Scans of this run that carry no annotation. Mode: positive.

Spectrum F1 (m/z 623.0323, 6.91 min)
184.074	28
323.192	23
331.951	15
393.974	22
455.986	17
475.994	22
477.986	35
540.005	100
558.017	30
623.031	90

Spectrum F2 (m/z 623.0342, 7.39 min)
331.958	17
351.958	17
393.967	25
413.970	19
455.992	27
475.991	38
477.985	45
540.007	100
558.018	32
623.033	91

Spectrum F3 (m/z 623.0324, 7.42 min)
331.956	15
393.975	20
413.978	23
415.981	16
455.983	19
475.990	24
477.988	47
540.010	100
558.012	29
623.028	89

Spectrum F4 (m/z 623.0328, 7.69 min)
331.957	22
351.962	17
393.968	31
455.993	33
475.991	29
477.993	46
540.007	100
541.007	23
558.019	42
623.030	78

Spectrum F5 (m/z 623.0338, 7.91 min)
184.073	45
331.941	14
393.975	25
413.977	22
455.989	36
475.992	21
477.987	42
540.007	84
558.012	32
623.029	100

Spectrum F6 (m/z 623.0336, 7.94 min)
184.074	28
331.959	16
393.968	28
415.973	14
455.976	14
475.991	26
477.988	35
540.006	100
558.019	29
623.031	98

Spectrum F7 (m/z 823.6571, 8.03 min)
146.985	9
184.072	61
226.947	6
423.243	7
423.321	100
424.327	52
441.336	28
442.335	9
464.347	9
638.590	8

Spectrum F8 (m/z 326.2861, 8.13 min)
143.078	6
144.079	8
153.065	3
156.083	3
326.281	100

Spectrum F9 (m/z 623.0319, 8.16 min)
331.955	17
393.977	23
413.976	28
415.970	14
455.988	26
475.986	26
477.991	51
540.006	100
558.019	29
623.036	77

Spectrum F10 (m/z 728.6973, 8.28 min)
184.075	31
200.953	18
320.860	8
329.262	6
339.280	14
360.325	16
391.256	7
391.360	100
392.376	22
393.370	9

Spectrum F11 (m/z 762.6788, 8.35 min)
184.075	100
185.070	8
200.955	9
216.905	9
226.952	18
360.322	86
361.320	18
425.338	58
426.333	12
560.279	10

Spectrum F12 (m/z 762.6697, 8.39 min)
158.955	6
184.074	100
185.082	9
226.949	24
286.960	7
352.924	8
360.324	34
361.317	10
425.334	28
560.255	9

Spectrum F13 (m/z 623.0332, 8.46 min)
331.955	21
393.964	42
413.975	24
415.968	18
455.991	36
475.992	35
477.993	55
540.011	100
558.016	37
623.036	79

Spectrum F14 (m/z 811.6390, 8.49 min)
146.982	7
184.026	3
184.073	100
185.078	5
200.952	12
207.997	12
226.955	10
336.925	8
404.914	3
625.528	3

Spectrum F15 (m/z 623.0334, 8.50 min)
393.965	26
413.973	13
415.979	18
455.988	20
475.977	15
476.003	15
477.985	32
540.006	80
558.008	25
623.033	100

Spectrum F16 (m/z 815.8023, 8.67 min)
184.074	53
185.079	4
200.956	10
207.997	7
216.927	3
226.954	8
270.970	4
419.395	100
420.399	30
421.384	3

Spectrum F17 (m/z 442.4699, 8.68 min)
130.160	5
186.221	34
187.218	6
214.251	8
229.232	5
248.059	4
397.283	4
397.413	100
398.416	30
399.427	4

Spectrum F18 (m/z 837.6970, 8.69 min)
184.076	100
185.072	13
200.953	13
226.955	81
362.929	31
397.405	11
430.896	16
430.928	11
441.296	24
834.567	13

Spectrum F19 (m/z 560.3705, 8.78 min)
146.026	2
158.966	3
190.014	100
191.021	4
192.016	3
560.371	26

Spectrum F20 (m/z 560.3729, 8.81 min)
134.980	3
184.169	3
190.016	100
191.022	5
192.015	5
200.948	8
216.932	4
218.913	7
226.948	4
560.371	20

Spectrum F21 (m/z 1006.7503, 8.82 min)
190.017	22
200.954	16
226.952	36
270.977	12
394.898	11
430.916	12
560.284	12
560.372	100
561.370	28
562.364	14

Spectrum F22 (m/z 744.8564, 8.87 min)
135.009	12
146.980	7
184.076	51
185.075	12
200.952	100
226.954	24
270.982	10
336.849	7
336.933	26
469.198	8

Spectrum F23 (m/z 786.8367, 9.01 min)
135.006	11
158.968	23
174.954	15
184.075	100
200.950	15
226.951	27
243.951	11
310.921	23
378.921	24
783.197	16

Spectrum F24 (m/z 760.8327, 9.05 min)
135.007	13
158.967	31
184.074	41
200.957	39
216.923	59
226.951	100
270.985	16
352.895	22
420.887	12
425.449	10

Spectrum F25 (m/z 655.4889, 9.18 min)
135.006	7
200.952	22
226.953	15
245.977	7
317.137	8
317.214	21
318.223	14
373.235	12
375.239	7
655.484	100

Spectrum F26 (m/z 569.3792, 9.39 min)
158.966	87
162.050	6
184.896	6
190.931	6
200.957	13
216.930	6
226.951	100
457.260	11
458.245	12
567.431	7

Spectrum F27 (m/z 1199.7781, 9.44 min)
158.969	4
200.955	4
216.922	3
226.949	17
270.978	4
725.507	4
725.550	5
1197.683	4
1197.753	12
1199.779	100

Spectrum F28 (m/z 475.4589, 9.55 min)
135.005	25
135.057	3
200.954	10
226.957	3
270.993	2
271.129	2
475.456	100

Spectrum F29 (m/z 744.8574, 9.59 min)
135.007	12
158.960	17
200.951	100
201.963	10
216.926	14
226.951	41
269.981	7
270.977	22
336.927	19
741.586	8

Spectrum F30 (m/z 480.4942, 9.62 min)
126.143	5
158.984	5
186.179	8
186.220	61
187.230	11
216.918	6
268.296	100
269.273	8
269.301	18
480.490	43

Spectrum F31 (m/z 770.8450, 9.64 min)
135.005	5
158.964	18
200.956	9
226.952	100
227.959	6
234.889	5
294.937	6
336.929	5
362.918	13
430.917	12

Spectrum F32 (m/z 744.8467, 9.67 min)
135.006	21
158.966	12
184.071	6
200.953	100
226.953	26
269.993	6
270.978	24
336.926	38
362.925	5
404.915	8

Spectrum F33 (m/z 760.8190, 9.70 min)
158.970	19
200.949	18
216.924	35
218.916	11
226.954	100
294.928	10
336.924	9
352.857	9
352.899	25
362.919	7

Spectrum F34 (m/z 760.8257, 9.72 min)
158.963	12
184.059	8
200.954	18
216.924	41
218.919	10
226.951	100
227.958	9
352.895	17
362.919	15
420.887	8

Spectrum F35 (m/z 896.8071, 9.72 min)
158.961	26
216.921	32
218.921	14
226.953	100
294.940	18
352.893	13
354.889	17
362.928	25
420.886	27
430.907	12

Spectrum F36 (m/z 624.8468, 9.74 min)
158.962	11
216.923	32
218.915	12
226.952	42
311.289	9
415.974	11
477.986	11
540.002	20
622.026	100
623.030	17

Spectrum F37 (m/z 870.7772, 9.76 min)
158.965	11
200.952	21
226.952	100
256.966	7
270.972	15
336.922	7
362.929	15
394.894	10
430.878	8
430.913	8

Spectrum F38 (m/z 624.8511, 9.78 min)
158.964	11
216.926	29
218.921	10
226.954	38
475.992	9
539.993	22
558.022	10
622.029	100
622.977	9
623.023	18

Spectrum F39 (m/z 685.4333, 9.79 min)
685.139	1
685.432	100

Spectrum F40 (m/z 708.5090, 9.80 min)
200.951	44
226.948	31
495.263	89
496.271	38
551.328	100
552.337	31
607.385	57
608.395	40
663.453	41
664.452	26

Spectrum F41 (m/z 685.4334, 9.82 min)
685.434	100

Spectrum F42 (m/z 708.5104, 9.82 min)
200.953	37
439.210	29
495.264	100
496.265	29
551.327	91
552.329	39
607.391	97
608.393	34
663.448	59
664.453	33

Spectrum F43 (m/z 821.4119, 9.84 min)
158.963	6
200.952	5
216.925	5
226.955	13
244.977	4
352.906	3
685.434	100
686.329	5
686.438	49
687.433	16

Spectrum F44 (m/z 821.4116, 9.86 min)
156.139	5
158.964	18
216.924	10
226.953	23
270.979	5
685.435	100
686.267	4
686.441	44
687.423	7
687.469	8

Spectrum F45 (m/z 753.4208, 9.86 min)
135.004	12
200.956	10
216.921	23
226.957	48
270.968	13
615.499	45
616.510	14
617.509	13
685.436	100
686.441	39

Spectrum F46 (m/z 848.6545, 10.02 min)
134.998	9
158.938	8
158.966	21
200.954	23
216.923	9
226.953	59
270.982	13
294.951	6
362.919	12
848.659	100

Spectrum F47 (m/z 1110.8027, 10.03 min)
158.968	16
226.954	100
336.927	8
352.896	9
362.927	25
430.914	54
498.899	17
566.873	10
634.888	10
702.869	8

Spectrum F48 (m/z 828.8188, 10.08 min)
158.966	17
184.076	9
216.926	26
218.923	20
226.952	100
264.267	11
294.940	11
352.894	20
362.917	8
420.884	13

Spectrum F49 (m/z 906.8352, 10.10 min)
158.969	12
216.929	5
226.880	6
226.952	100
294.889	4
294.938	19
362.927	38
430.914	35
431.874	4
498.897	7

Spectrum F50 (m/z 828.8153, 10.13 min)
158.951	13
158.969	18
200.953	13
216.923	42
226.953	100
264.263	20
294.940	13
352.895	33
362.925	21
420.890	14

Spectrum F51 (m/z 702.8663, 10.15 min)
158.963	21
162.058	2
184.076	40
226.952	100
227.955	4
294.940	7
362.928	8
430.912	3

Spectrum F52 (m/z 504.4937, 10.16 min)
162.053	29
176.075	25
184.883	27
214.254	100
268.286	52
269.303	26
301.162	18
369.119	18

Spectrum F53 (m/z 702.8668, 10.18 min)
158.965	25
184.075	36
185.076	2
200.955	3
226.952	100
227.957	2
294.945	6
362.923	9
430.921	3

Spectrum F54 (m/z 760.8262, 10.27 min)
135.010	9
158.969	17
200.952	10
216.925	28
218.919	15
226.950	100
270.952	9
294.939	12
352.893	12
354.894	10

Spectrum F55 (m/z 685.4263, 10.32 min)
158.965	9
218.918	14
226.949	16
355.067	6
617.509	21
618.428	5
618.495	18
653.561	5
683.467	5
685.430	100

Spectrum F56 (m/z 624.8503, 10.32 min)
135.002	8
158.966	14
200.953	7
216.921	18
218.923	9
226.951	30
540.012	13
558.002	8
622.027	100
623.035	23

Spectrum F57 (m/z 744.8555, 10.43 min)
135.004	22
158.968	10
200.955	100
226.897	7
226.950	30
268.951	6
270.973	42
336.934	29
379.916	5
404.913	6

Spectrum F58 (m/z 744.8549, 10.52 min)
135.004	13
158.965	15
200.951	100
226.927	10
226.956	38
270.975	48
271.975	11
336.928	36
377.236	9
404.914	13

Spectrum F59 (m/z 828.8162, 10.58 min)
158.964	15
184.075	10
216.924	32
218.925	12
226.952	100
227.952	11
270.981	12
336.927	15
352.893	19
420.881	22

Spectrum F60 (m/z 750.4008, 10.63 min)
135.003	8
158.963	4
216.917	5
226.949	13
270.976	6
693.345	4
709.382	100
710.385	40
711.382	63
712.375	23

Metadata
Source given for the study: animalia
Acquired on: maXis
Preparation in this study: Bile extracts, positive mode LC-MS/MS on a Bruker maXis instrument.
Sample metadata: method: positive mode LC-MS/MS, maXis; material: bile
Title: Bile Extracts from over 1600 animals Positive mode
